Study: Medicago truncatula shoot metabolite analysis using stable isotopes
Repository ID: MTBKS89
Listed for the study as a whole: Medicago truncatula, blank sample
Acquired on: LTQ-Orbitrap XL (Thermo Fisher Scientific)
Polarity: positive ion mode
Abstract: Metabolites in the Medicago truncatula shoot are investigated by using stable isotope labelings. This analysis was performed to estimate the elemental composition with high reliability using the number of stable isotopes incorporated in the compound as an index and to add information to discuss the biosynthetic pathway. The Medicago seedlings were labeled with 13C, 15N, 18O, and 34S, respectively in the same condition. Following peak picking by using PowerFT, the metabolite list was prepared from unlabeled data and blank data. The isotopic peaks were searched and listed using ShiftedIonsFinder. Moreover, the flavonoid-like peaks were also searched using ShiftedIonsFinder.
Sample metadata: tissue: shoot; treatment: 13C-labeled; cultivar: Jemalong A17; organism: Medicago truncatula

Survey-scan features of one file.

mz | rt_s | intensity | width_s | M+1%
447.152 | 1365 | 2.1e5 | 9 | -
450.162 | 1365 | 1.9e5 | 9 | 45
446.148 | 1365 | 1.8e5 | 9 | -
442.135 | 1365 | 1.5e5 | 9 | -
436.115 | 1365 | 1.5e5 | 9 | -
445.145 | 1365 | 1.3e5 | 9 | -
481.306 | 1367 | 1.4e5 | 9 | -
480.303 | 1367 | 1.2e5 | 9 | -
482.310 | 1367 | 1.2e5 | 9 | -
418.239 | 1369 | 6.5e5 | 13 | -
420.245 | 1369 | 6.2e5 | 13 | -
398.202 | 1369 | 4.8e5 | 13 | -
384.205 | 1369 | 4.7e5 | 13 | -
424.197 | 1369 | 4.7e5 | 13 | -
417.235 | 1369 | 4.4e5 | 13 | -
423.194 | 1369 | 4.1e5 | 13 | -
383.201 | 1369 | 4.1e5 | 13 | -
385.208 | 1369 | 3.9e5 | 13 | -
425.201 | 1369 | 3.7e5 | 13 | -
421.249 | 1369 | 3.2e5 | 13 | -
422.191 | 1369 | 3.1e5 | 13 | -
416.232 | 1369 | 2.9e5 | 13 | -
382.198 | 1369 | 2.8e5 | 13 | -
397.199 | 1369 | 2.6e5 | 13 | -
426.204 | 1369 | 2.1e5 | 13 | -
220.585 | 1369 | 2.1e5 | 13 | -
421.187 | 1369 | 2.0e5 | 11 | -
220.083 | 1369 | 2.0e5 | 11 | -
386.212 | 1369 | 2.0e5 | 13 | -
381.195 | 1369 | 1.9e5 | 13 | -
221.086 | 1369 | 1.8e5 | 11 | -
415.229 | 1369 | 1.7e5 | 13 | -
396.195 | 1369 | 1.3e5 | 13 | -
643.338 | 1369 | 1.3e5 | 9 | 64
219.581 | 1369 | 1.3e5 | 13 | -
642.335 | 1369 | 1.3e5 | 9 | -
129.128 | 1369 | 1.2e5 | 18 | -
380.191 | 1369 | 1.2e5 | 13 | -
714.334 | 1372 | 3.3e5 | 9 | 30
334.189 | 1372 | 1.9e5 | 11 | -
333.185 | 1372 | 1.9e5 | 11 | -
697.308 | 1372 | 1.8e5 | 9 | -
335.192 | 1372 | 1.6e5 | 11 | -
331.179 | 1372 | 1.5e5 | 11 | -
329.172 | 1372 | 1.5e5 | 11 | -
328.169 | 1372 | 1.5e5 | 11 | -
324.155 | 1372 | 1.4e5 | 11 | -
325.158 | 1372 | 1.4e5 | 11 | -
326.162 | 1372 | 1.2e5 | 11 | -
336.195 | 1372 | 1.2e5 | 11 | -
257.088 | 1372 | 1.2e5 | 13 | -
392.214 | 1374 | 2.9e5 | 9 | -
391.211 | 1374 | 2.4e5 | 9 | -
375.187 | 1374 | 2.3e5 | 9 | -
374.184 | 1374 | 2.0e5 | 9 | -
332.182 | 1374 | 1.7e5 | 11 | -
393.217 | 1374 | 1.7e5 | 9 | -
381.169 | 1374 | 1.6e5 | 9 | -
382.172 | 1374 | 1.6e5 | 9 | -
522.292 | 1374 | 1.5e5 | 11 | -
380.165 | 1374 | 1.5e5 | 9 | -
330.175 | 1374 | 1.4e5 | 11 | -
376.191 | 1374 | 1.4e5 | 9 | -
379.162 | 1374 | 1.4e5 | 9 | -
377.155 | 1374 | 1.4e5 | 9 | -
390.207 | 1374 | 1.3e5 | 9 | -
378.159 | 1374 | 1.2e5 | 9 | -
256.084 | 1374 | 1.2e5 | 13 | -
373.181 | 1374 | 1.2e5 | 9 | -
646.203 | 1376 | 3.0e5 | 9 | -
647.206 | 1376 | 2.9e5 | 11 | -
645.199 | 1376 | 2.4e5 | 11 | -
648.209 | 1376 | 2.1e5 | 11 | 59
644.196 | 1376 | 1.7e5 | 11 | -
643.193 | 1376 | 1.2e5 | 9 | -
627.139 | 1376 | 1.2e5 | 11 | -
629.146 | 1376 | 1.2e5 | 11 | -
525.332 | 1385 | 5.3e5 | 7 | -
526.336 | 1385 | 4.8e5 | 9 | -
524.329 | 1385 | 4.6e5 | 9 | -
523.326 | 1385 | 3.6e5 | 9 | -
527.339 | 1385 | 3.3e5 | 9 | 48
521.319 | 1385 | 2.1e5 | 7 | -
520.316 | 1385 | 1.3e5 | 9 | -
362.203 | 1385 | 1.3e5 | 12 | -
514.296 | 1385 | 1.2e5 | 7 | -
505.265 | 1387 | 3.8e5 | 9 | 41
522.322 | 1387 | 2.8e5 | 9 | -
373.200 | 1387 | 2.0e5 | 9 | -
372.197 | 1387 | 1.8e5 | 9 | -
127.112 | 1387 | 1.7e5 | 14 | -
374.203 | 1387 | 1.7e5 | 9 | 39
371.193 | 1387 | 1.4e5 | 9 | -
361.200 | 1387 | 1.4e5 | 12 | -
145.123 | 1390 | 6.8e5 | 12 | -
400.200 | 1390 | 5.8e5 | 12 | -
401.203 | 1390 | 5.5e5 | 12 | -
399.196 | 1390 | 4.2e5 | 12 | -
417.226 | 1390 | 4.0e5 | 12 | -
418.230 | 1390 | 3.7e5 | 12 | -
402.207 | 1390 | 3.4e5 | 12 | 7
416.223 | 1390 | 2.8e5 | 12 | -
398.193 | 1390 | 2.6e5 | 12 | -
419.233 | 1390 | 2.3e5 | 12 | -
423.185 | 1390 | 1.6e5 | 12 | -
422.182 | 1390 | 1.4e5 | 12 | -
421.178 | 1390 | 1.2e5 | 14 | -
415.220 | 1392 | 1.7e5 | 12 | -
397.190 | 1392 | 1.5e5 | 12 | -
102.034 | 1394 | 3.0e5 | 27 | -
989.497 | 1394 | 1.2e5 | 9 | 55
306.192 | 1397 | 1.9e5 | 20 | 17
255.097 | 1399 | 2.0e5 | 8 | -
253.090 | 1399 | 1.7e5 | 8 | -
261.117 | 1399 | 1.7e5 | 8 | -
252.087 | 1399 | 1.6e5 | 8 | -
254.094 | 1399 | 1.6e5 | 8 | -
262.121 | 1399 | 1.6e5 | 11 | -
260.114 | 1399 | 1.3e5 | 8 | -
420.245 | 1403 | 6.7e5 | 10 | -
358.180 | 1403 | 6.4e5 | 8 | -
239.077 | 1403 | 6.1e5 | 10 | -
419.242 | 1403 | 5.9e5 | 8 | -
395.163 | 1403 | 5.5e5 | 10 | -
238.074 | 1403 | 5.2e5 | 8 | -
421.249 | 1403 | 4.8e5 | 8 | 6
355.170 | 1403 | 4.1e5 | 10 | -
240.081 | 1403 | 3.7e5 | 8 | -
207.071 | 1403 | 3.6e5 | 10 | -
206.569 | 1403 | 3.1e5 | 10 | -
418.239 | 1403 | 3.1e5 | 10 | -
372.177 | 1403 | 3.0e5 | 10 | -
394.160 | 1403 | 2.9e5 | 8 | -
237.070 | 1403 | 2.8e5 | 10 | -
765.391 | 1403 | 2.7e5 | 8 | 77
339.166 | 1403 | 2.7e5 | 10 | -
338.163 | 1403 | 2.4e5 | 10 | -
207.573 | 1403 | 2.4e5 | 10 | -
388.201 | 1403 | 2.1e5 | 10 | -
379.151 | 1403 | 1.9e5 | 8 | 36
340.170 | 1403 | 1.8e5 | 10 | -
420.291 | 1403 | 1.8e5 | 8 | -
749.368 | 1403 | 1.6e5 | 8 | -
206.068 | 1403 | 1.5e5 | 10 | -
393.659 | 1403 | 1.4e5 | 8 | -
747.361 | 1403 | 1.3e5 | 8 | -
354.167 | 1403 | 1.3e5 | 10 | -
337.160 | 1403 | 1.3e5 | 8 | -
417.235 | 1403 | 1.3e5 | 10 | -
132.056 | 1403 | 1.2e5 | 8 | -
413.135 | 1403 | 1.2e5 | 10 | -
763.384 | 1403 | 1.2e5 | 8 | -
401.212 | 1405 | 1.5e5 | 6 | -
403.219 | 1405 | 1.5e5 | 9 | -
402.215 | 1405 | 1.4e5 | 11 | -
419.172 | 1410 | 5.0e5 | 8 | 33
412.210 | 1410 | 4.8e5 | 8 | -
395.183 | 1410 | 4.5e5 | 8 | -
442.248 | 1410 | 4.4e5 | 8 | -
383.193 | 1410 | 3.8e5 | 8 | -
382.189 | 1410 | 3.6e5 | 8 | -
816.419 | 1410 | 3.3e5 | 6 | -
127.112 | 1410 | 3.1e5 | 12 | -
817.423 | 1410 | 2.9e5 | 8 | 79
381.186 | 1410 | 2.8e5 | 8 | -
219.075 | 1410 | 2.8e5 | 8 | -
815.416 | 1410 | 2.8e5 | 6 | -
441.244 | 1410 | 2.7e5 | 8 | -
109.101 | 1410 | 2.6e5 | 12 | 7
394.180 | 1410 | 2.6e5 | 8 | -
220.580 | 1410 | 2.3e5 | 10 | -
814.413 | 1410 | 2.2e5 | 6 | -
384.196 | 1410 | 2.2e5 | 8 | -
218.574 | 1410 | 1.9e5 | 8 | -
813.409 | 1410 | 1.9e5 | 6 | -
800.396 | 1410 | 1.8e5 | 6 | -
799.393 | 1410 | 1.8e5 | 6 | -
380.183 | 1410 | 1.8e5 | 8 | -
801.400 | 1410 | 1.7e5 | 5 | 51
417.165 | 1410 | 1.7e5 | 8 | 43
438.147 | 1410 | 1.5e5 | 8 | -
798.389 | 1410 | 1.4e5 | 6 | -
821.375 | 1410 | 1.3e5 | 6 | -
797.386 | 1410 | 1.3e5 | 5 | -
812.406 | 1410 | 1.2e5 | 6 | -
820.372 | 1410 | 1.2e5 | 6 | -
219.577 | 1411 | 4.3e5 | 8 | -
220.079 | 1411 | 4.1e5 | 10 | -
418.169 | 1411 | 3.0e5 | 8 | 42
411.206 | 1411 | 2.5e5 | 8 | -
497.263 | 1411 | 1.5e5 | 9 | -
440.241 | 1411 | 1.5e5 | 8 | -
496.260 | 1411 | 1.5e5 | 9 | -
439.150 | 1411 | 1.4e5 | 8 | -
699.289 | 1411 | 1.3e5 | 8 | 52
760.381 | 1411 | 1.2e5 | 5 | -
478.296 | 1413 | 6.8e5 | 9 | -
480.302 | 1413 | 6.7e5 | 9 | 49
477.292 | 1413 | 4.5e5 | 9 | -
423.236 | 1413 | 3.6e5 | 9 | -
496.326 | 1413 | 3.5e5 | 9 | -
161.154 | 1413 | 3.4e5 | 9 | -
497.329 | 1413 | 3.1e5 | 9 | 42
422.233 | 1413 | 3.1e5 | 9 | -
495.322 | 1413 | 3.0e5 | 9 | -
476.289 | 1413 | 2.7e5 | 9 | -
424.240 | 1413 | 2.6e5 | 9 | -
489.248 | 1413 | 2.1e5 | 11 | -
256.166 | 1413 | 2.0e5 | 9 | -
105.091 | 1413 | 1.9e5 | 9 | -
475.286 | 1413 | 1.7e5 | 7 | -
490.251 | 1413 | 1.7e5 | 11 | -
488.244 | 1413 | 1.7e5 | 11 | -
487.241 | 1413 | 1.4e5 | 11 | -
257.170 | 1413 | 1.3e5 | 9 | -
491.255 | 1413 | 1.3e5 | 9 | 50
255.163 | 1413 | 1.2e5 | 7 | -
494.319 | 1415 | 2.1e5 | 9 | -
421.230 | 1415 | 1.9e5 | 9 | -
425.243 | 1415 | 1.5e5 | 9 | -
502.284 | 1415 | 1.4e5 | 9 | 32
501.281 | 1415 | 1.3e5 | 9 | -
500.278 | 1415 | 1.3e5 | 9 | -
438.199 | 1419 | 1.3e5 | 8 | -
437.195 | 1419 | 1.3e5 | 8 | -
182.191 | 1421 | 6.3e5 | 9 | 15
345.145 | 1421 | 1.6e5 | 9 | 29
475.277 | 1421 | 1.4e5 | 11 | -
474.273 | 1421 | 1.3e5 | 11 | -
420.175 | 1425 | 6.7e5 | 9 | -
413.213 | 1425 | 6.3e5 | 9 | -
395.183 | 1425 | 4.6e5 | 9 | -
220.079 | 1425 | 4.4e5 | 11 | -
419.172 | 1425 | 4.4e5 | 9 | 35
219.577 | 1425 | 4.2e5 | 11 | -
442.248 | 1425 | 4.0e5 | 9 | -
817.423 | 1425 | 4.0e5 | 7 | 84
816.420 | 1425 | 3.7e5 | 7 | -
382.189 | 1425 | 3.6e5 | 9 | -
127.112 | 1425 | 3.5e5 | 11 | -
412.210 | 1425 | 3.4e5 | 9 | -
383.193 | 1425 | 3.1e5 | 9 | -
109.101 | 1425 | 3.0e5 | 9 | -
800.396 | 1425 | 2.9e5 | 7 | -
219.075 | 1425 | 2.8e5 | 11 | -
815.416 | 1425 | 2.8e5 | 7 | -
799.393 | 1425 | 2.8e5 | 7 | -
814.413 | 1425 | 2.7e5 | 7 | -
441.245 | 1425 | 2.7e5 | 9 | -
220.580 | 1425 | 2.7e5 | 11 | -
394.180 | 1425 | 2.6e5 | 9 | -
801.400 | 1425 | 2.6e5 | 7 | 52
798.390 | 1425 | 2.3e5 | 7 | -
381.186 | 1425 | 2.2e5 | 9 | -
384.196 | 1425 | 2.2e5 | 9 | -
821.375 | 1425 | 2.1e5 | 7 | -
797.386 | 1425 | 2.1e5 | 7 | -
365.182 | 1425 | 2.0e5 | 7 | -
411.206 | 1425 | 2.0e5 | 9 | -
822.378 | 1425 | 2.0e5 | 7 | 74
218.574 | 1425 | 1.9e5 | 9 | -
820.372 | 1425 | 1.9e5 | 7 | -
813.409 | 1425 | 1.8e5 | 7 | -
364.179 | 1425 | 1.7e5 | 11 | -
438.147 | 1425 | 1.5e5 | 9 | -
380.183 | 1425 | 1.5e5 | 7 | -
796.383 | 1425 | 1.5e5 | 7 | -
363.175 | 1425 | 1.4e5 | 7 | -
440.241 | 1425 | 1.4e5 | 9 | -
366.186 | 1425 | 1.4e5 | 9 | -
812.406 | 1425 | 1.4e5 | 7 | -
526.220 | 1426 | 1.2e5 | 9 | 51
649.288 | 1428 | 1.3e5 | 9 | -
815.285 | 1433 | 2.7e5 | 9 | 71
814.282 | 1433 | 2.7e5 | 11 | -
812.275 | 1433 | 2.6e5 | 9 | -
811.272 | 1433 | 2.3e5 | 11 | -
810.269 | 1433 | 1.7e5 | 9 | -
793.212 | 1433 | 1.5e5 | 9 | -
813.279 | 1435 | 2.6e5 | 11 | -
402.215 | 1435 | 2.4e5 | 11 | -
401.212 | 1435 | 2.0e5 | 11 | -
795.218 | 1435 | 2.0e5 | 9 | -
403.219 | 1435 | 1.9e5 | 11 | -
796.222 | 1435 | 1.6e5 | 9 | -
400.208 | 1435 | 1.6e5 | 11 | -
794.215 | 1435 | 1.5e5 | 9 | -
797.225 | 1435 | 1.5e5 | 9 | 67
809.265 | 1435 | 1.3e5 | 9 | -
792.208 | 1435 | 1.3e5 | 9 | -
449.225 | 1437 | 2.6e5 | 11 | -
448.222 | 1437 | 2.4e5 | 11 | -
450.228 | 1437 | 1.9e5 | 11 | -
447.218 | 1437 | 1.8e5 | 11 | -
484.240 | 1437 | 1.7e5 | 9 | -
452.272 | 1440 | 5.8e5 | 20 | -
451.269 | 1440 | 5.1e5 | 20 | -
453.276 | 1440 | 5.0e5 | 20 | -
450.265 | 1440 | 4.1e5 | 9 | -
454.279 | 1440 | 3.2e5 | 23 | 45
387.261 | 1440 | 2.1e5 | 11 | -
386.257 | 1440 | 2.1e5 | 11 | -
449.262 | 1440 | 2.1e5 | 23 | -
388.264 | 1440 | 2.1e5 | 11 | -
385.254 | 1440 | 1.7e5 | 11 | -
389.268 | 1440 | 1.3e5 | 9 | -
448.259 | 1440 | 1.2e5 | 20 | -
317.190 | 1442 | 1.9e5 | 11 | -
318.194 | 1442 | 1.9e5 | 11 | -
319.197 | 1442 | 1.7e5 | 11 | -
315.184 | 1442 | 1.6e5 | 11 | -
316.187 | 1442 | 1.2e5 | 14 | -
312.174 | 1442 | 1.2e5 | 9 | -
320.200 | 1442 | 1.2e5 | 11 | -
294.192 | 1444 | 1.3e5 | 18 | -
724.391 | 1446 | 3.6e5 | 9 | -
723.388 | 1446 | 3.4e5 | 9 | -
722.384 | 1446 | 3.3e5 | 9 | -
725.394 | 1446 | 3.1e5 | 9 | 72
721.381 | 1446 | 2.6e5 | 9 | -
720.378 | 1446 | 2.3e5 | 9 | -
321.145 | 1446 | 2.1e5 | 11 | -
719.374 | 1446 | 2.0e5 | 9 | -
718.371 | 1446 | 1.5e5 | 9 | -
698.304 | 1446 | 1.3e5 | 9 | -
378.215 | 1446 | 1.2e5 | 9 | -
717.368 | 1446 | 1.2e5 | 9 | -
696.397 | 1448 | 2.3e5 | 11 | 36
458.231 | 1448 | 2.2e5 | 11 | -
517.317 | 1448 | 2.1e5 | 9 | -
679.370 | 1448 | 1.8e5 | 9 | -
258.091 | 1448 | 1.7e5 | 11 | -
481.307 | 1448 | 1.6e5 | 9 | -
480.304 | 1448 | 1.5e5 | 9 | -
479.300 | 1448 | 1.5e5 | 9 | -
478.297 | 1448 | 1.2e5 | 9 | -
374.218 | 1451 | 2.8e5 | 11 | 20
457.228 | 1451 | 2.8e5 | 11 | -
435.246 | 1451 | 2.7e5 | 9 | -
256.084 | 1451 | 2.5e5 | 11 | -
257.088 | 1451 | 2.4e5 | 11 | -
436.249 | 1451 | 2.3e5 | 11 | -
456.224 | 1451 | 2.3e5 | 11 | -
434.242 | 1451 | 2.3e5 | 11 | -
437.253 | 1451 | 1.7e5 | 11 | 35
433.239 | 1451 | 1.7e5 | 11 | -
455.221 | 1451 | 1.7e5 | 11 | -
255.081 | 1451 | 1.6e5 | 11 | -
459.234 | 1451 | 1.5e5 | 11 | 33
472.210 | 1451 | 1.4e5 | 11 | 49
466.252 | 1453 | 5.9e5 | 11 | -
465.248 | 1453 | 5.7e5 | 11 | -
467.255 | 1453 | 4.7e5 | 11 | -
431.214 | 1453 | 4.5e5 | 11 | -
464.245 | 1453 | 4.2e5 | 11 | -
430.211 | 1453 | 4.1e5 | 11 | -
429.208 | 1453 | 3.7e5 | 11 | -
432.218 | 1453 | 3.5e5 | 11 | -
463.242 | 1453 | 2.9e5 | 11 | -
468.258 | 1453 | 2.6e5 | 11 | 35
428.204 | 1453 | 2.3e5 | 11 | -
433.221 | 1453 | 2.2e5 | 11 | 31
566.228 | 1453 | 1.9e5 | 8 | -
565.225 | 1453 | 1.9e5 | 8 | -
564.222 | 1453 | 1.8e5 | 10 | -
447.218 | 1453 | 1.8e5 | 11 | -
471.207 | 1453 | 1.7e5 | 11 | -
470.204 | 1453 | 1.6e5 | 11 | -
462.238 | 1453 | 1.6e5 | 11 | -
567.232 | 1453 | 1.5e5 | 10 | -
469.200 | 1453 | 1.4e5 | 11 | -
427.201 | 1453 | 1.3e5 | 11 | -
563.218 | 1453 | 1.2e5 | 8 | -
574.255 | 1453 | 1.2e5 | 8 | -
446.215 | 1453 | 1.2e5 | 11 | -
395.184 | 1455 | 1.3e5 | 8 | -
329.227 | 1457 | 3.2e5 | 9 | -
328.224 | 1457 | 3.1e5 | 9 | -
105.091 | 1457 | 2.2e5 | 9 | -
273.164 | 1457 | 2.0e5 | 9 | -
327.220 | 1457 | 1.9e5 | 9 | -
272.161 | 1457 | 1.8e5 | 9 | -
161.154 | 1457 | 1.8e5 | 9 | -
311.135 | 1457 | 1.7e5 | 11 | -
585.270 | 1457 | 1.6e5 | 9 | -
586.274 | 1457 | 1.3e5 | 9 | -
584.267 | 1457 | 1.2e5 | 9 | -
303.138 | 1458 | 6.3e5 | 11 | -
301.132 | 1458 | 6.1e5 | 11 | -
300.128 | 1458 | 4.8e5 | 11 | -
304.142 | 1458 | 4.5e5 | 11 | -
299.125 | 1458 | 3.7e5 | 9 | -
975.206 | 1458 | 2.6e5 | 13 | 59
316.090 | 1458 | 2.6e5 | 11 | 11
1011.326 | 1458 | 2.5e5 | 11 | 91
298.122 | 1458 | 2.4e5 | 11 | -
1010.323 | 1458 | 2.0e5 | 15 | -
1009.320 | 1458 | 1.9e5 | 13 | -
305.145 | 1458 | 1.8e5 | 9 | -
315.087 | 1458 | 1.8e5 | 11 | -
